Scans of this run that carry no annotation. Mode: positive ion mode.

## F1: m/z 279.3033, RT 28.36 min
Abundant: [219.1265]
Less abundant: [201.1345; 149.0989]
Low abundance: [261.2312; 243.0542; 223.0954; 205.1741]

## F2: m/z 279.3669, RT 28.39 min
Abundant: [219.1072]
Less abundant: [205.0902; 201.1182; 149.1078]
Low abundance: [260.3044; 233.0483; 223.1775; 220.9922; 205.2407; 204.7777; 167.1794; 149.1883]

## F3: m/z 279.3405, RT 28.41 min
Abundant: [219.1402]
Less abundant: [201.1944; 149.0855]
Low abundance: [234.9294; 219.9296; 205.2071; 204.9870]

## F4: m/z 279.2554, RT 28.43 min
Abundant: [219.1151]
Less abundant: [201.1536; 149.1144]
Low abundance: [223.1483; 215.1483; 205.1621]

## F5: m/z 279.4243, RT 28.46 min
Abundant: [219.1436; 149.1289]
Less abundant: [205.1533; 201.1691]
Low abundance: [261.1794; 215.1794; 194.0856; 187.2379; 167.1172]

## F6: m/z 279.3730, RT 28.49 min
Abundant: [219.1319]
Less abundant: [205.1203; 204.9358; 201.1196; 149.1332]
Low abundance: [262.1483; 260.2094; 243.1169; 171.0858]

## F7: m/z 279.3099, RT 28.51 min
Abundant: [219.1547]
Less abundant: [243.2683; 205.1459; 204.9116; 201.1935; 149.0639]
Low abundance: [261.1169; 250.1787; 237.1472; 234.1167; 167.1102]

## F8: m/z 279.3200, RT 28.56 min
Abundant: [219.1356]
Less abundant: [205.1015; 201.1195; 149.1092]
Low abundance: [261.2347; 247.1483; 243.2339; 237.2732; 210.9921; 194.1794; 174.0856]

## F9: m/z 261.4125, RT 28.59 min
Abundant: [243.1652; 215.1368]
Less abundant: [233.1481; 201.1966; 183.1806; 165.0857]
Low abundance: [237.9607; 225.2735; 203.2107; 199.2186; 197.1834; 140.0849]

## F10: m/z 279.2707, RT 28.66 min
Abundant: [219.1065; 149.1169]
Less abundant: [205.1715; 201.1562]
Low abundance: [261.2111; 237.1796; 194.1484; 169.0858]

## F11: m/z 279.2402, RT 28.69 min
Abundant: [219.1378]
Less abundant: [205.0490; 201.1461]
Low abundance: [260.1172; 200.0545; 191.1168; 172.9921; 149.1480]

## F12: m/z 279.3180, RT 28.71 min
Abundant: [219.1284]
Less abundant: [205.1496; 201.0409; 149.1251]
Low abundance: [261.2184; 243.2386; 236.2107; 233.1518; 201.2512; 163.1161; 160.1796; 143.1792]

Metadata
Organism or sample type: Tithonia diversifolia
Study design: Plant-insect interaction between Tithonia diversifolia and the butterfly Chlosyne lacinia was profiled by untargeted LC-MS/MS. Extracts of plant leaves and of insect feces, larvae, pupae, butterflies and eggs were compared to follow how plant metabolites are processed.
Extract: methanol:water 7:3
Method: positive mode, ion trap
Material: leaves
Project: C.lacinia e T. diversifolia
Accession: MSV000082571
